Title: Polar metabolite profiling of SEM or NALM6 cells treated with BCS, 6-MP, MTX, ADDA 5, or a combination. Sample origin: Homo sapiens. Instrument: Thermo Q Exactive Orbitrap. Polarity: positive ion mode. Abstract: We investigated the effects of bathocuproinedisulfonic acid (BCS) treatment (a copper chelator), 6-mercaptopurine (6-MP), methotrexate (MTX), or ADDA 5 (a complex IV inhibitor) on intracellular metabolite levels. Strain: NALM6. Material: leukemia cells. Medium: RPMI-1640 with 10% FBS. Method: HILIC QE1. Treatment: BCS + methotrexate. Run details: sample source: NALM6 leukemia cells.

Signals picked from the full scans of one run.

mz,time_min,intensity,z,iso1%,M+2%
118.086,8.44,2.8e6,-,-,-
220.081,8.44,1.9e6,1,7,-
76.039,8.44,1.8e6,-,-,-
184.066,8.44,1.7e6,-,-,-
184.062,8.44,8.8e5,-,-,-
125.090,8.46,9.0e6,-,-,-
98.071,8.46,5.0e6,-,-,-
99.079,8.46,2.9e6,-,-,-
162.076,8.52,2.4e7,1,7,1
180.086,8.52,7.8e6,1,6,-
144.065,8.52,4.8e6,1,6,-
399.144,8.52,3.6e6,1,16,4
118.061,8.52,1.9e6,-,-,-
350.071,8.52,1.2e6,1,12,-
112.039,8.52,1.2e6,-,-,-
505.068,8.54,8.8e7,1,20,8
104.107,8.54,2.3e7,1,5,-
508.072,8.54,1.1e7,1,15,7
263.087,8.54,5.0e6,-,-,-
118.086,8.54,3.4e6,-,-,-
527.051,8.54,2.8e6,1,23,8
306.075,8.54,2.3e6,1,12,4
262.050,8.54,1.9e6,-,-,-
192.050,8.54,1.7e6,1,7,-
688.134,8.54,1.5e6,1,25,10
560.078,8.57,8.5e5,1,22,-
308.090,8.60,1.9e6,1,14,-
124.082,8.60,9.2e5,-,-,-
173.021,8.68,1.3e7,1,3,1
98.984,8.68,5.2e6,-,-,-
140.010,8.68,2.6e6,-,-,-
321.092,8.68,2.0e6,1,11,5
345.034,8.68,1.5e6,-,-,-
649.093,8.68,9.8e5,1,24,-
329.061,8.68,8.9e5,-,-,-
180.065,8.68,8.5e5,1,14,-
477.080,8.70,1.4e7,1,19,3
125.090,8.70,5.5e6,-,-,-
459.070,8.70,3.4e6,1,19,-
293.097,8.70,2.9e6,1,13,-
195.002,8.70,1.9e6,1,10,-
419.081,8.70,1.9e6,1,21,-
196.060,8.70,1.8e6,1,9,-
162.055,8.73,1.3e6,-,-,-
166.071,8.76,4.3e7,-,-,-
120.065,8.76,1.9e6,-,-,-
216.086,8.76,1.0e6,1,11,-
125.084,8.78,1.5e6,1,7,-
162.076,8.87,7.9e6,-,-,-
250.092,8.87,4.8e6,1,11,-
275.087,8.87,1.4e6,-,-,-
428.036,8.89,4.5e6,1,12,3
118.086,8.89,4.2e6,-,-,-
280.136,8.89,2.0e6,1,17,6
253.104,8.89,1.7e6,-,-,-
320.108,8.89,1.4e6,1,13,-
315.058,8.89,1.1e6,1,11,-
83.060,8.89,1.1e6,-,-,-
111.091,8.89,9.2e5,-,-,-
166.071,8.95,1.1e8,-,-,-
125.090,9.00,9.1e6,-,-,-
99.079,9.00,1.6e6,1,5,-
125.084,9.00,1.4e6,-,-,-
167.074,9.05,8.5e6,1,17,1
120.065,9.05,4.8e6,-,-,-
165.087,9.05,2.4e6,-,-,-
166.063,9.05,1.0e6,-,-,-
166.065,9.05,8.8e5,-,-,-
131.034,9.13,1.4e6,-,-,-
402.087,9.16,2.1e6,1,15,-
407.043,9.16,9.4e5,-,-,-
124.082,9.19,8.4e5,-,-,-
174.039,9.21,1.1e6,-,-,-
231.097,9.21,8.7e5,-,-,-
210.060,9.24,5.7e6,1,8,3
130.050,9.24,4.9e6,-,-,-
102.055,9.24,4.1e6,1,4,-
192.050,9.24,3.7e6,1,7,4
350.071,9.24,3.1e6,1,14,-
112.039,9.24,2.9e6,1,6,-
233.026,9.24,1.0e6,-,-,-
332.061,9.24,9.7e5,1,14,-
128.034,9.24,9.4e5,-,-,-
322.076,9.24,9.0e5,-,-,-
349.054,9.27,4.1e6,1,9,-
204.050,9.27,3.5e6,1,9,5
137.046,9.27,2.6e6,1,6,-
291.082,9.27,1.1e6,-,-,-
390.064,9.27,9.4e5,1,12,-
266.087,9.27,8.2e5,-,-,-
278.087,9.32,1.8e6,1,12,-
296.097,9.32,1.4e6,1,9,-
263.123,9.37,3.3e6,1,12,-
191.066,9.37,2.4e6,1,8,-
231.011,9.37,1.2e6,-,-,-
314.108,9.37,1.1e6,1,14,-
335.073,9.51,1.1e6,1,11,-
484.096,9.51,9.2e5,1,18,-
234.108,9.56,1.1e6,1,11,-
118.086,9.75,3.1e6,-,-,-
347.071,9.75,2.1e6,1,11,-
158.154,9.75,1.7e6,-,-,-
369.053,9.75,9.7e5,1,13,-
489.084,9.78,1.0e6,1,16,8
340.087,9.86,2.4e6,1,12,-
210.060,10.00,5.8e6,1,6,-
291.129,10.11,1.2e6,1,10,-
508.002,10.13,1.3e7,1,11,3
344.108,10.13,1.5e6,1,12,-
570.998,10.13,8.6e5,1,25,14
136.061,10.16,2.4e6,1,8,-
125.090,10.24,5.2e6,1,3,-
134.044,10.29,4.8e6,1,5,-
177.050,10.32,7.5e6,1,5,1
199.032,10.32,3.0e6,1,6,-
159.040,10.32,1.2e6,1,5,-
362.119,10.37,2.0e6,1,15,3
375.114,10.40,9.9e5,1,14,-
104.107,10.43,3.0e6,1,6,-
124.087,10.76,6.9e7,-,-,-
364.098,10.81,1.8e6,1,14,-
156.076,10.86,9.0e5,-,-,-
162.076,11.16,4.2e6,1,7,-
99.079,11.16,9.3e5,-,-,-
180.086,11.19,5.4e6,1,6,-
124.087,11.54,5.7e7,1,0,-
136.062,11.54,9.8e5,-,-,-
322.992,11.54,9.6e5,1,7,2
306.093,11.82,3.5e6,1,11,2
328.074,11.82,2.6e6,1,11,2
263.087,11.85,1.1e6,1,11,-
136.061,12.09,8.6e5,-,-,-
523.997,12.42,8.2e5,1,11,3
125.090,12.56,1.6e6,-,-,-
125.090,12.69,2.6e6,-,-,-
125.090,13.08,3.1e6,1,3,-
124.087,13.19,4.9e7,1,5,-
98.071,13.19,1.2e6,-,-,-
99.079,13.19,8.3e5,-,-,-
118.086,13.22,2.8e6,-,-,-
322.076,13.22,2.3e6,1,12,2
344.058,13.22,2.2e6,1,10,2
125.090,13.38,1.2e6,-,-,-
98.071,13.41,1.2e6,-,-,-
125.090,13.43,2.4e6,-,-,-
125.090,13.57,2.6e6,-,-,-
175.119,13.68,1.1e7,-,-,-
99.079,13.74,8.7e5,-,-,-
74.096,13.79,1.2e6,-,-,-
175.119,13.93,3.2e7,1,7,-
124.087,13.96,6.9e7,1,0,-
125.090,13.96,4.5e6,1,2,-
185.127,13.98,5.6e6,-,-,-
125.090,13.98,3.4e6,1,3,-
98.071,13.98,1.5e6,1,4,-
175.119,14.20,2.7e7,-,-,-
136.061,14.20,1.0e6,-,-,-
74.096,14.42,2.2e6,-,-,-
146.165,14.45,2.1e6,-,-,-
124.087,14.67,1.3e7,1,7,-
98.071,14.67,1.0e6,-,-,-
124.087,15.13,1.4e7,-,-,-
158.154,15.40,1.5e6,-,-,-
124.087,15.51,5.1e6,-,-,-
124.087,15.62,8.3e6,1,6,-
146.165,16.03,2.7e6,-,-,-
124.087,16.22,6.9e6,-,-,-
124.087,16.39,4.3e6,-,-,-
163.071,16.71,1.7e6,-,-,-
163.071,16.82,1.9e6,1,5,-
146.165,17.07,5.2e6,-,-,-
146.165,17.29,5.3e6,-,-,-
165.087,17.29,3.9e6,-,-,-
165.087,17.42,5.4e6,-,-,-
